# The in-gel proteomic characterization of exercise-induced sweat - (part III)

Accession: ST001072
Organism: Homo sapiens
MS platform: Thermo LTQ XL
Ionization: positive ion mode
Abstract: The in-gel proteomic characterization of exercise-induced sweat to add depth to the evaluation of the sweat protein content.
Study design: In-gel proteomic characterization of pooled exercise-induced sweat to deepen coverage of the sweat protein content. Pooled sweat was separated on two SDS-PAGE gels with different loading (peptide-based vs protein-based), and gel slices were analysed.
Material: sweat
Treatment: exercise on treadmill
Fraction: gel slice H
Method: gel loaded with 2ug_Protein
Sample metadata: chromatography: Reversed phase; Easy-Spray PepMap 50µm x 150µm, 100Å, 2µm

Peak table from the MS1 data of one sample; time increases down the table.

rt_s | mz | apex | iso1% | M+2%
761 | 979.755 | 4.6e3 | - | -
761 | 563.914 | 4.6e3 | - | -
761 | 740.814 | 4.3e3 | - | -
761 | 662.856 | 4.3e3 | - | -
768 | 618.828 | 2.9e4 | - | -
768 | 734.842 | 2.5e4 | - | -
768 | 612.811 | 2.3e4 | - | -
768 | 582.859 | 1.8e4 | - | -
768 | 816.840 | 1.8e4 | - | -
768 | 946.798 | 1.7e4 | - | -
768 | 884.760 | 1.6e4 | - | -
768 | 1114.724 | 1.4e4 | - | -
768 | 980.785 | 1.3e4 | - | -
768 | 870.815 | 1.2e4 | - | -
768 | 638.860 | 1.2e4 | - | -
768 | 982.767 | 1.1e4 | - | -
768 | 810.823 | 9.5e3 | - | -
768 | 859.804 | 9.3e3 | - | -
768 | 850.829 | 9.1e3 | - | -
768 | 684.856 | 9.1e3 | - | -
768 | 950.791 | 8.9e3 | - | -
768 | 1120.742 | 7.9e3 | - | -
768 | 1150.691 | 7.7e3 | - | -
768 | 900.733 | 7.6e3 | - | -
768 | 364.935 | 7.5e3 | - | -
768 | 1006.787 | 7.5e3 | - | -
768 | 966.799 | 6.5e3 | - | -
768 | 595.907 | 6.4e3 | - | -
768 | 837.814 | 6.3e3 | - | -
768 | 1232.730 | 6.0e3 | - | -
768 | 1148.698 | 5.9e3 | - | -
768 | 448.911 | 5.7e3 | - | -
768 | 1364.681 | 5.6e3 | - | -
768 | 820.836 | 5.4e3 | - | -
768 | 964.811 | 5.3e3 | - | -
768 | 1047.748 | 5.1e3 | - | -
768 | 972.740 | 5.1e3 | - | -
768 | 465.922 | 5.0e3 | - | -
768 | 926.766 | 5.0e3 | - | -
768 | 849.846 | 4.9e3 | - | -
